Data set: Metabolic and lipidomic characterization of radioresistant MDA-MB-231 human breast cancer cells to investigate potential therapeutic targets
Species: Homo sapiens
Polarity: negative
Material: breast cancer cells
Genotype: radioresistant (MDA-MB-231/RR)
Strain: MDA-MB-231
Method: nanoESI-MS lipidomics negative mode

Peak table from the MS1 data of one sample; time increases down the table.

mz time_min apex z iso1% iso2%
566.4 0.92 6.7e3 - - -
550.0 0.92 5.0e3 - - -
558.2 0.92 4.9e3 - - -
631.9 0.92 4.5e3 - - -
764.6 0.92 3.2e3 1 66 -
596.4 0.92 7.2e3 - - -
748.6 0.92 6.8e3 - - -
599.7 0.92 5.0e3 - - -
1069.5 0.92 3.5e3 1 80 -
1088.2 0.92 3.5e3 - - -
608.9 0.92 7.6e3 - - -
759.7 0.92 7.0e3 - - -
1067.6 0.92 4.0e3 - - -
1087.5 0.92 3.4e3 - - -
742.6 0.92 3.1e3 - - -
595.3 0.93 6.6e3 - - -
1040.0 0.93 4.0e3 - - -
883.6 0.93 3.4e3 - - -
863.7 0.93 4.8e3 - - -
761.7 0.93 4.6e3 - - -
618.0 0.93 4.1e3 - - -
551.0 0.93 4.0e3 - - -
634.9 0.93 3.5e3 - - -
577.0 0.93 3.0e3 - - -
718.6 0.93 6.8e3 - - -
577.7 0.93 5.8e3 - - -
816.5 0.93 3.8e3 - - -
580.0 0.93 6.3e3 - - -
804.4 0.93 3.1e3 - - -
750.7 0.93 5.9e3 - - -
632.7 0.93 4.9e3 - - -
758.4 0.93 4.7e3 - - -
534.1 0.93 4.6e3 - - -
631.0 0.93 4.3e3 - - -
549.1 0.93 3.6e3 - - -
584.0 0.94 6.2e3 - - -
1042.1 0.94 3.0e3 - - -
509.1 0.94 4.4e3 - - -
1064.4 0.94 4.1e3 - - -
1038.6 0.94 4.0e3 1 91 -
805.1 0.94 3.9e3 - - -
865.5 0.94 3.6e3 - - -
863.3 0.94 3.4e3 - - -
809.8 0.94 4.2e3 - - -
558.2 0.94 4.2e3 - - -
623.6 0.94 3.5e3 - - -
634.3 0.94 3.4e3 - - -
721.5 0.94 3.2e3 - - -
1057.0 0.94 3.2e3 1 86 -
617.1 0.94 5.0e3 - - -
591.7 0.94 4.8e3 - - -
722.5 0.94 3.8e3 - - -
750.5 0.94 4.8e3 1 49 -
595.5 0.94 4.7e3 - - -
557.3 0.94 4.7e3 - - -
534.3 0.94 3.5e3 - - -
569.1 0.94 3.3e3 - - -
567.8 0.95 4.7e3 - - -
581.4 0.95 3.3e3 - - -
539.1 0.95 6.0e3 - - -
836.6 0.95 4.1e3 - - -
766.5 0.95 3.9e3 - - -
1036.6 0.95 3.3e3 - - -
1030.9 0.95 3.2e3 - - -
566.7 0.95 5.8e3 - - -
600.0 0.95 4.8e3 - - -
1065.6 0.95 3.9e3 - - -
641.2 0.95 3.3e3 - - -
535.9 0.95 7.3e3 - - -
863.6 0.95 6.4e3 - - -
758.1 0.95 5.2e3 - - -
557.0 0.95 4.4e3 - - -
578.7 0.95 3.8e3 - - -
552.4 0.95 3.6e3 - - -
835.6 0.96 4.9e3 - - -
626.1 0.96 4.7e3 - - -
784.6 0.96 4.3e3 - - -
749.6 0.96 4.0e3 - - -
1089.3 0.96 3.4e3 - - -
886.6 0.96 7.1e3 1 85 -
1062.6 0.96 4.3e3 - - -
744.6 0.96 3.4e3 - - -
1063.9 0.96 3.2e3 - - -
536.2 0.96 7.3e3 - - -
747.2 0.96 6.4e3 - - -
581.9 0.96 4.2e3 - - -
1040.9 0.96 4.1e3 - - -
746.6 0.96 3.4e3 - - -
1062.5 0.96 3.1e3 - - -
1068.6 0.96 3.1e3 - - -
775.3 0.96 3.3e3 - - -
635.1 0.96 3.3e3 - - -
1058.0 0.96 3.1e3 - - -
629.8 0.96 3.3e3 - - -
745.7 0.96 3.2e3 - - -
560.1 0.97 5.9e3 - - -
719.5 0.97 4.8e3 - - -
632.8 0.97 3.9e3 - - -
624.2 0.97 3.2e3 - - -
595.1 0.97 6.7e3 - - -
